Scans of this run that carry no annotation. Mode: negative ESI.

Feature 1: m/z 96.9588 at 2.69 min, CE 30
# MZ,norm. int.
78.957,100
79.956,2
96.958,65

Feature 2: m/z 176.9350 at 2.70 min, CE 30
# MZ,norm. int.
78.957,61
92.994,4
100.008,11
101.004,100
113.001,3
131.014,5
133.029,16
141.867,3
146.026,39
158.925,25
174.009,2
175.004,15
176.935,39

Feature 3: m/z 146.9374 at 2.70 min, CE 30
# MZ,norm. int.
55.765,23
61.087,24
70.351,100
97.716,25
110.659,33
113.768,22

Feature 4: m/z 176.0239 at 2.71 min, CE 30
# MZ,norm. int.
59.012,4
71.012,8
72.992,7
75.007,5
78.957,63
87.024,3
92.995,3
100.008,28
101.004,100
113.001,3
117.035,4
118.965,5
130.018,3
131.014,8
132.034,4
133.030,16
145.029,9
146.026,71
146.959,34
158.925,28
174.007,5

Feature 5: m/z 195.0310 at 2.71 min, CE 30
# MZ,norm. int.
89.003,4
96.968,3
116.998,2
130.991,6
158.845,2
160.840,100

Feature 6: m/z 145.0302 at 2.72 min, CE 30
# MZ,norm. int.
54.062,5
87.024,15
101.004,22
145.030,100

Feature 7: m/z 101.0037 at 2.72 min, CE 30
# MZ,norm. int.
70.599,7
72.912,7
101.004,100

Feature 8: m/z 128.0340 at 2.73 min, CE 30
# MZ,norm. int.
50.046,16
58.714,14
64.520,15
67.426,15
70.926,13
72.647,19
77.262,14
128.035,100

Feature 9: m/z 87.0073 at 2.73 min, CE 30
# MZ,norm. int.
56.004,25
72.913,31
82.078,23
87.008,100

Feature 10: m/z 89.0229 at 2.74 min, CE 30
# MZ,norm. int.
60.992,2
71.012,2
72.992,1
87.008,1
89.023,100

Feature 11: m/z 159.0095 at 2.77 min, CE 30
# MZ,norm. int.
61.987,1
72.992,1
75.007,1
100.007,6
101.004,16
114.988,2
130.983,5
159.010,100

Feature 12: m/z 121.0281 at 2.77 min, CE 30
# MZ,norm. int.
52.326,3
72.916,3
76.043,3
87.139,3
99.249,3
121.028,100

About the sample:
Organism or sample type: Homo sapiens
MS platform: Agilent 6545 QTOF
Strain: MDA-MB-231
Extract: 80% methanol
Genotype: control (empty vector)
Material: breast cancer cells
Sample: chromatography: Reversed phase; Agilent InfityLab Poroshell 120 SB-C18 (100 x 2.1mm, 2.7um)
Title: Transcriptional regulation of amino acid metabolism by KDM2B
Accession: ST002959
